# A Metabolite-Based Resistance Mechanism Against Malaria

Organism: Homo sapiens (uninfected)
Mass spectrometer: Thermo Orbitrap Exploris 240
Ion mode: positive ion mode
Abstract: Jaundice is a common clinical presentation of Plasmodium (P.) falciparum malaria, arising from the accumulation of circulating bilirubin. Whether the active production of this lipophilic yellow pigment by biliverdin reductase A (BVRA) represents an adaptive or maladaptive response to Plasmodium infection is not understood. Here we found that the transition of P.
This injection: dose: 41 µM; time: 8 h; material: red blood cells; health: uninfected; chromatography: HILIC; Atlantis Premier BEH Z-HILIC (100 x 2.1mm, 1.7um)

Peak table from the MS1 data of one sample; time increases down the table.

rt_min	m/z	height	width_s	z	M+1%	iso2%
16.72	851.666	1.4e5	7	-	-	-
16.72	123.040	1.4e5	9	-	-	-
16.72	781.424	1.3e5	10	-	-	-
16.72	760.600	1.2e5	15	-	-	-
16.72	82.537	1.2e5	7	-	-	-
16.72	862.062	1.1e5	10	-	-	-
16.72	781.788	1.1e5	12	-	-	-
16.72	800.789	1.1e5	6	-	-	-
16.72	425.951	1.0e5	6	-	-	-
16.72	760.749	9.9e4	15	-	-	-
16.72	896.759	9.3e4	6	-	-	-
16.72	801.577	8.7e4	11	-	-	-
16.72	802.155	8.6e4	20	-	-	-
16.72	451.949	8.5e4	6	-	-	-
16.72	851.441	8.3e4	13	-	-	-
16.72	846.384	7.7e4	17	-	-	-
16.72	537.934	6.3e4	4	-	-	-
16.74	759.400	4.3e5	4	1	29	-
16.74	844.887	2.4e5	6	-	-	-
16.74	891.998	2.2e5	12	-	-	-
16.74	892.174	2.2e5	15	-	-	-
16.74	798.262	2.0e5	12	-	-	-
16.74	842.776	1.9e5	17	-	-	-
16.74	170.046	1.9e5	10	-	-	-
16.74	859.363	1.6e5	6	2	86	-
16.74	73.532	1.4e5	7	-	-	-
16.74	845.110	1.4e5	26	1	73	-
16.74	378.995	1.4e5	8	-	-	-
16.74	862.163	1.4e5	8	-	-	-
16.74	850.498	1.3e5	9	-	-	-
16.74	424.955	1.2e5	6	-	-	-
16.74	840.664	1.1e5	9	-	-	-
16.74	894.171	1.0e5	13	-	-	-
16.74	801.628	1.0e5	14	-	-	-
16.74	801.841	9.9e4	7	-	-	-
16.74	806.363	9.3e4	7	-	-	-
16.74	894.701	9.1e4	9	-	-	-
16.74	800.894	8.4e4	14	-	-	-
16.75	842.554	2.7e5	13	-	-	-
16.75	844.054	2.1e5	6	1	77	-
